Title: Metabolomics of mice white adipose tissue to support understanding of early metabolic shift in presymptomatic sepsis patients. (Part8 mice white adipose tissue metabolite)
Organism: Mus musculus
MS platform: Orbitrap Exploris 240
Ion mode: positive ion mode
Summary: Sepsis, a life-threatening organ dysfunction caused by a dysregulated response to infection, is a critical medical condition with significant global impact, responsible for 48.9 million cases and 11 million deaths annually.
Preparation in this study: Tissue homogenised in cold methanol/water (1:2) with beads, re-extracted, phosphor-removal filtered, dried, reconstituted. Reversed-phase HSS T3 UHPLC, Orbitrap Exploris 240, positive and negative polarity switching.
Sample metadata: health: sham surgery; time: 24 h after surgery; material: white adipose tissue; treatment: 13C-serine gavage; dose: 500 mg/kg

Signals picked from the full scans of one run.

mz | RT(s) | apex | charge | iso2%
174.938 | 65 | 1.2e6 | - | -
174.896 | 65 | 9.7e5 | - | -
142.948 | 65 | 9.4e5 | - | -
158.922 | 65 | 7.4e5 | - | -
171.053 | 65 | 5.6e5 | - | -
320.975 | 65 | 4.4e5 | - | -
316.879 | 65 | 3.3e5 | - | -
278.881 | 65 | 3.2e5 | - | -
84.911 | 65 | 3.0e5 | - | -
305.001 | 65 | 2.6e5 | - | -
156.042 | 65 | 2.6e5 | - | -
336.842 | 65 | 2.4e5 | - | -
336.949 | 65 | 2.1e5 | - | -
352.816 | 65 | 2.0e5 | - | -
268.855 | 65 | 2.0e5 | - | -
335.074 | 65 | 1.8e5 | - | -
283.019 | 66 | 7.6e5 | 1 | -
120.966 | 66 | 6.1e5 | - | -
201.964 | 66 | 5.1e5 | - | -
297.035 | 66 | 2.2e5 | - | -
313.009 | 66 | 2.1e5 | - | -
275.053 | 67 | 7.9e5 | - | -
298.993 | 67 | 7.3e5 | 1 | -
205.155 | 67 | 7.2e5 | - | -
96.922 | 67 | 6.9e5 | - | -
164.008 | 67 | 3.8e5 | - | -
88.039 | 67 | 3.2e5 | - | -
179.982 | 67 | 2.5e5 | - | -
84.081 | 67 | 2.1e5 | - | -
185.960 | 67 | 1.3e6 | - | -
417.257 | 67 | 1.3e6 | - | -
209.132 | 67 | 1.1e6 | - | -
142.026 | 67 | 1.1e6 | - | -
201.934 | 67 | 8.6e5 | - | -
169.986 | 67 | 8.4e5 | - | -
223.075 | 67 | 6.5e5 | 1 | -
243.026 | 67 | 6.2e5 | - | -
98.984 | 67 | 6.1e5 | - | -
285.121 | 67 | 5.5e5 | - | -
173.021 | 67 | 5.3e5 | - | -
161.129 | 67 | 5.1e5 | - | -
109.028 | 67 | 4.2e5 | - | -
243.109 | 67 | 3.6e5 | - | -
155.043 | 67 | 3.3e5 | - | -
171.017 | 67 | 2.9e5 | - | -
225.016 | 67 | 2.4e5 | - | -
195.003 | 67 | 1.8e5 | - | -
181.071 | 67 | 1.6e5 | - | -
170.092 | 68 | 1.5e6 | - | -
163.978 | 68 | 1.3e6 | - | -
275.171 | 68 | 1.0e6 | 1 | -
398.033 | 68 | 8.1e5 | - | -
116.034 | 68 | 4.8e5 | - | -
87.055 | 68 | 3.9e5 | - | -
191.139 | 68 | 3.4e5 | - | -
273.019 | 68 | 2.7e5 | - | -
74.024 | 68 | 2.6e5 | - | -
157.074 | 68 | 2.3e5 | - | -
325.001 | 68 | 1.6e5 | - | -
206.055 | 69 | 1.6e6 | - | -
222.029 | 69 | 1.4e6 | 1 | 8
86.096 | 69 | 1.3e6 | - | -
108.011 | 69 | 1.2e6 | - | -
185.071 | 69 | 5.7e5 | - | -
109.076 | 69 | 5.1e5 | - | -
125.000 | 69 | 5.0e5 | - | -
501.066 | 69 | 4.8e5 | - | -
376.051 | 69 | 4.4e5 | - | -
196.968 | 69 | 4.4e5 | - | -
523.047 | 69 | 3.6e5 | - | -
127.021 | 69 | 2.9e5 | - | -
414.007 | 69 | 2.7e5 | - | -
253.032 | 69 | 2.5e5 | - | -
127.019 | 69 | 2.1e5 | - | -
331.070 | 69 | 2.0e5 | - | -
143.049 | 69 | 1.7e5 | - | -
262.140 | 69 | 1.5e5 | - | -
110.027 | 69 | 1.6e6 | - | -
367.139 | 69 | 1.0e6 | - | -
218.150 | 69 | 7.5e5 | 1 | -
290.100 | 69 | 5.7e5 | - | -
198.053 | 69 | 5.6e5 | - | -
193.082 | 69 | 2.2e5 | - | -
175.144 | 70 | 1.0e6 | - | -
92.016 | 70 | 3.1e5 | - | -
74.060 | 71 | 3.6e5 | - | -
189.980 | 71 | 3.3e5 | - | -
248.161 | 71 | 2.5e5 | - | -
102.091 | 71 | 1.8e5 | - | -
227.114 | 71 | 7.8e5 | - | -
169.058 | 71 | 4.3e5 | - | -
247.001 | 71 | 4.3e5 | - | -
326.108 | 71 | 4.0e5 | - | -
276.155 | 71 | 2.1e5 | - | -
74.060 | 72 | 1.3e6 | - | -
290.087 | 72 | 3.8e5 | - | -
116.071 | 72 | 3.5e5 | - | -
158.092 | 72 | 2.7e5 | - | -
247.058 | 73 | 4.7e5 | - | -
121.099 | 73 | 3.0e5 | - | -
76.076 | 73 | 2.5e5 | - | -
221.077 | 73 | 2.2e5 | - | -
210.134 | 73 | 1.9e5 | - | -
176.117 | 73 | 1.6e5 | - | -
102.055 | 73 | 1.6e6 | - | -
537.195 | 73 | 1.4e6 | - | -
125.001 | 73 | 1.1e6 | - | -
553.169 | 73 | 8.7e5 | - | -
358.035 | 73 | 8.0e5 | - | -
203.086 | 73 | 5.7e5 | - | -
135.081 | 73 | 2.9e5 | - | -
164.109 | 73 | 2.8e5 | - | -
71.073 | 73 | 2.6e5 | - | -
313.310 | 73 | 2.6e5 | - | -
98.983 | 73 | 2.4e5 | - | -
172.992 | 73 | 1.7e5 | - | -
157.170 | 74 | 1.5e6 | - | -
170.092 | 74 | 9.1e5 | - | -
153.092 | 74 | 7.8e5 | - | -
198.124 | 74 | 6.4e5 | - | -
247.986 | 74 | 4.5e5 | - | -
124.998 | 74 | 4.3e5 | - | -
180.087 | 74 | 3.3e5 | - | -
301.152 | 75 | 1.1e6 | - | -
104.071 | 75 | 7.2e5 | - | -
160.097 | 75 | 1.0e6 | - | -
234.108 | 75 | 4.0e5 | - | -
262.151 | 75 | 3.5e5 | - | -
122.027 | 76 | 4.3e5 | - | -
105.104 | 77 | 1.2e6 | - | -
207.207 | 77 | 8.1e5 | - | -
203.053 | 77 | 4.2e5 | - | -
257.147 | 77 | 4.4e5 | - | -
205.082 | 77 | 2.5e5 | - | -
219.027 | 77 | 2.3e5 | - | -
222.183 | 77 | 2.0e5 | - | -
257.247 | 77 | 1.8e5 | - | -
140.068 | 77 | 1.6e5 | - | -
119.084 | 78 | 5.5e5 | - | -
237.181 | 78 | 4.3e5 | - | -
156.042 | 78 | 3.4e5 | - | -
89.964 | 79 | 5.9e5 | - | -
166.053 | 79 | 2.7e5 | - | -
159.077 | 79 | 2.6e5 | - | -
207.097 | 79 | 2.2e5 | - | -
176.103 | 79 | 1.8e5 | - | -
363.235 | 79 | 4.6e5 | - | -
168.087 | 80 | 6.4e5 | - | -
146.081 | 80 | 2.5e5 | - | -
133.050 | 80 | 2.1e5 | - | -
259.086 | 80 | 2.0e5 | - | -
164.128 | 80 | 1.9e5 | - | -
218.114 | 81 | 1.6e6 | - | -
198.089 | 81 | 1.3e6 | - | -
138.055 | 81 | 1.0e6 | - | -
222.097 | 81 | 9.9e5 | - | -
465.169 | 81 | 8.5e5 | - | -
168.066 | 81 | 8.1e5 | - | -
177.087 | 81 | 7.5e5 | - | -
144.066 | 81 | 3.9e5 | - | -
126.055 | 81 | 3.4e5 | - | -
150.076 | 81 | 2.8e5 | - | -
286.962 | 81 | 1.8e5 | - | -
184.073 | 81 | 5.4e5 | - | -
87.044 | 82 | 7.7e5 | - | -
170.092 | 82 | 5.8e5 | - | -
86.060 | 82 | 4.7e5 | - | -
90.055 | 82 | 3.9e5 | - | -
276.166 | 82 | 2.3e5 | - | -
115.037 | 83 | 7.0e5 | - | -
192.979 | 83 | 6.2e5 | - | -
144.102 | 83 | 1.8e5 | - | -
111.148 | 83 | 6.4e5 | - | -
193.151 | 83 | 2.9e5 | - | -
66.116 | 83 | 2.0e5 | - | -
69.137 | 84 | 1.5e6 | - | -
85.028 | 84 | 1.3e6 | - | -
163.110 | 84 | 1.3e6 | - | -
172.166 | 84 | 1.2e6 | - | -
203.086 | 84 | 8.7e5 | - | -
288.248 | 84 | 3.8e5 | - | -
191.102 | 84 | 3.2e5 | - | -
68.130 | 84 | 2.0e5 | - | -
275.135 | 84 | 1.7e5 | - | -
69.045 | 84 | 1.0e6 | - | -
88.076 | 84 | 4.2e5 | - | -
248.124 | 84 | 1.8e5 | - | -
247.042 | 86 | 1.6e6 | 1 | -
224.076 | 86 | 6.7e5 | - | -
263.016 | 86 | 6.2e5 | - | -
189.039 | 86 | 5.7e5 | - | -
242.087 | 86 | 5.2e5 | - | -
89.964 | 86 | 4.8e5 | - | -
134.961 | 86 | 1.8e5 | - | -
233.063 | 87 | 4.8e5 | - | -
193.071 | 87 | 4.3e5 | - | -
76.076 | 87 | 4.1e5 | - | -
235.092 | 87 | 4.0e5 | - | -
304.161 | 87 | 2.1e5 | - | -
138.054 | 87 | 1.8e5 | - | -
